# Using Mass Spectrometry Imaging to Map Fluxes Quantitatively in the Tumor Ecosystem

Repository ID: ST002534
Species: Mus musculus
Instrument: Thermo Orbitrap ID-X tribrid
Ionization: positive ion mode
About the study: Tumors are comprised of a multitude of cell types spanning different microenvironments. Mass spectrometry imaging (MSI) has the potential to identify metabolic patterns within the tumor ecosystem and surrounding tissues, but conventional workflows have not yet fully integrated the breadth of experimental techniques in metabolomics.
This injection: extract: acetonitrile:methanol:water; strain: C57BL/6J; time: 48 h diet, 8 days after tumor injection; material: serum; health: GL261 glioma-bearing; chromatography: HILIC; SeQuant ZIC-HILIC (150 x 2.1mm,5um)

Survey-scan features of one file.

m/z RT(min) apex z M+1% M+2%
105.090 4.94 1.3e5 - - -
141.067 4.94 1.0e5 - - -
234.041 4.94 8.3e4 - - -
196.067 4.94 7.9e4 - - -
194.070 4.94 7.7e4 - - -
124.040 4.94 7.7e4 - - -
90.061 4.94 7.4e4 - - -
183.035 4.94 6.5e4 - - -
143.064 4.94 5.7e4 - - -
126.037 4.94 5.0e4 - - -
107.087 4.94 3.6e4 - - -
180.038 4.94 2.6e4 - - -
198.064 4.94 2.2e4 - - -
236.038 4.94 2.2e4 - - -
875.072 4.94 2.0e4 1 74 -
183.996 4.94 1.9e4 - - -
79.008 4.94 1.9e4 - - -
79.452 4.94 1.7e4 - - -
247.073 4.94 1.7e4 - - -
71.037 4.98 8.1e4 - - -
551.062 4.98 7.1e4 - - -
873.075 4.98 2.6e4 - - -
249.070 4.98 2.4e4 - - -
73.034 4.98 2.3e4 - - -
872.077 4.98 2.2e4 - - -
420.550 4.98 1.8e4 - - -
93.065 5.01 1.3e5 - - -
554.057 5.01 1.2e5 - - -
344.041 5.01 1.2e5 - - -
499.057 5.01 1.2e5 - - -
552.060 5.01 1.0e5 - - -
553.059 5.01 9.6e4 - - -
501.054 5.01 8.9e4 - - -
395.048 5.01 8.5e4 - - -
442.060 5.01 8.2e4 - - -
497.060 5.01 8.1e4 - - -
339.048 5.01 8.0e4 - - -
555.056 5.01 7.9e4 1 53 -
389.056 5.01 6.5e4 - - -
148.097 5.01 6.5e4 - - -
607.060 5.01 5.9e4 1 36 -
550.063 5.01 5.8e4 - - -
605.063 5.01 5.1e4 - - -
341.045 5.01 4.8e4 - - -
173.092 5.01 4.8e4 - - -
450.048 5.01 4.4e4 - - -
660.064 5.01 4.2e4 - - -
79.229 5.01 4.1e4 - - -
337.051 5.01 4.0e4 - - -
445.055 5.01 3.9e4 - - -
262.091 5.01 3.8e4 - - -
143.081 5.01 3.6e4 - - -
365.550 5.01 3.5e4 - - -
819.073 5.01 3.5e4 - - -
196.097 5.01 3.4e4 - - -
291.038 5.01 3.4e4 - - -
723.052 5.01 3.4e4 - - -
823.067 5.01 3.3e4 - - -
79.008 5.01 3.1e4 - - -
397.045 5.01 3.1e4 - - -
188.103 5.01 3.1e4 - - -
821.071 5.01 3.0e4 - - -
79.451 5.01 3.0e4 - - -
662.060 5.01 3.0e4 - - -
495.063 5.01 2.9e4 - - -
817.076 5.01 2.8e4 - - -
79.230 5.01 2.7e4 - - -
234.149 5.01 2.4e4 - - -
302.160 5.01 2.3e4 - - -
343.006 5.01 2.3e4 - - -
123.093 5.01 2.2e4 - - -
418.554 5.01 2.1e4 - - -
417.555 5.01 2.1e4 - - -
286.044 5.01 2.1e4 - - -
346.038 5.01 2.0e4 - - -
140.107 5.01 1.9e4 - - -
163.133 5.01 1.8e4 - - -
310.550 5.01 1.7e4 - - -
825.065 5.01 1.6e4 - - -
118.089 5.05 1.6e5 - - -
250.140 5.05 1.2e5 1 28 -
232.118 5.05 1.2e5 - - -
118.089 5.05 1.1e5 - - -
214.107 5.05 8.8e4 - - -
135.113 5.05 8.4e4 - - -
240.109 5.05 6.9e4 - - -
118.090 5.05 6.2e4 - - -
294.173 5.05 4.7e4 - - -
118.091 5.05 3.7e4 - - -
139.027 5.05 3.7e4 - - -
96.081 5.05 3.6e4 - - -
245.126 5.05 3.1e4 - - -
80.045 5.05 2.4e4 - - -
244.123 5.05 1.6e4 - - -
212.101 5.05 1.2e4 - - -
72.082 5.08 1.2e5 - - -
279.101 5.08 5.9e4 - - -
196.064 5.08 5.4e4 - - -
72.082 5.08 4.6e4 - - -
140.068 5.08 3.8e4 - - -
217.155 5.08 3.6e4 - - -
189.087 5.08 3.4e4 - - -
257.148 5.08 2.4e4 - - -
241.112 5.08 2.1e4 - - -
242.116 5.08 2.0e4 - - -
118.081 5.12 1.6e4 - - -
80.024 5.12 1.2e4 - - -
233.150 5.15 1.1e5 - - -
73.075 5.15 8.9e4 - - -
378.212 5.15 3.2e4 - - -
452.249 5.15 2.8e4 - - -
213.094 5.15 2.8e4 - - -
226.180 5.15 2.7e4 - - -
76.076 5.15 1.8e4 - - -
392.228 5.15 1.7e4 - - -
81.053 5.15 1.6e4 - - -
362.217 5.15 1.6e4 - - -
260.164 5.15 1.3e4 - - -
129.055 5.15 1.3e4 - - -
610.184 5.15 1.1e4 - - -
247.129 5.19 1.6e5 - - -
203.139 5.19 1.4e5 - - -
164.074 5.19 1.3e5 - - -
117.068 5.19 1.3e5 - - -
116.067 5.19 9.3e4 - - -
138.053 5.19 8.7e4 - - -
194.048 5.19 7.8e4 - - -
248.132 5.19 7.5e4 - - -
116.074 5.19 7.3e4 - - -
249.136 5.19 6.6e4 - - -
173.409 5.19 6.2e4 - - -
327.158 5.19 5.6e4 - - -
151.096 5.19 5.3e4 - - -
228.196 5.19 5.0e4 - - -
176.128 5.19 4.5e4 - - -
183.102 5.19 4.4e4 - - -
230.102 5.19 3.9e4 - - -
334.186 5.19 3.8e4 - - -
213.123 5.19 3.7e4 - - -
214.180 5.19 3.7e4 - - -
195.138 5.19 3.6e4 - - -
211.133 5.19 3.6e4 - - -
205.146 5.19 3.3e4 - - -
432.238 5.19 3.2e4 - - -
155.107 5.19 3.2e4 - - -
167.107 5.19 3.1e4 - - -
259.165 5.19 2.8e4 - - -
212.164 5.19 2.7e4 - - -
179.107 5.19 2.6e4 - - -
123.117 5.19 2.5e4 - - -
165.091 5.19 2.4e4 - - -
532.384 5.19 2.4e4 - - -
422.239 5.19 2.3e4 - - -
434.239 5.19 2.2e4 - - -
107.086 5.19 2.2e4 - - -
216.123 5.19 2.2e4 - - -
200.165 5.19 2.1e4 - - -
170.154 5.19 2.1e4 - - -
226.144 5.19 2.1e4 - - -
209.117 5.19 2.0e4 - - -
318.191 5.19 2.0e4 - - -
436.254 5.19 2.0e4 - - -
438.233 5.19 2.0e4 - - -
243.170 5.19 2.0e4 - - -
402.667 5.19 1.9e4 - - -
371.265 5.19 1.9e4 - - -
620.437 5.19 1.9e4 - - -
92.016 5.19 1.8e4 - - -
400.306 5.19 1.7e4 - - -
388.342 5.19 1.7e4 - - -
212.128 5.19 1.6e4 - - -
663.453 5.19 1.5e4 - - -
278.175 5.19 1.3e4 - - -
208.133 5.19 1.3e4 - - -
131.082 5.19 1.2e4 - - -
182.118 5.19 1.2e4 - - -
219.019 5.22 1.1e5 - - -
122.093 5.22 3.2e4 - - -
473.265 5.22 1.4e4 - - -
209.154 5.22 1.1e4 - - -
343.161 5.26 9.6e4 - - -
172.133 5.26 7.8e4 - - -
98.984 5.26 4.8e4 - - -
166.107 5.26 4.6e4 - - -
125.107 5.26 3.8e4 - - -
133.063 5.26 3.7e4 - - -
132.066 5.26 3.6e4 - - -
125.096 5.26 3.5e4 - - -
153.091 5.26 3.3e4 - - -
372.319 5.26 3.1e4 - - -
246.134 5.26 3.0e4 - - -
444.332 5.26 2.5e4 - - -
215.175 5.26 2.4e4 - - -
172.170 5.26 2.3e4 - - -
181.122 5.26 2.1e4 - - -
213.148 5.26 2.0e4 - - -
123.093 5.26 2.0e4 - - -
138.066 5.26 1.9e4 - - -
336.201 5.26 1.9e4 - - -
99.080 5.26 1.9e4 - - -
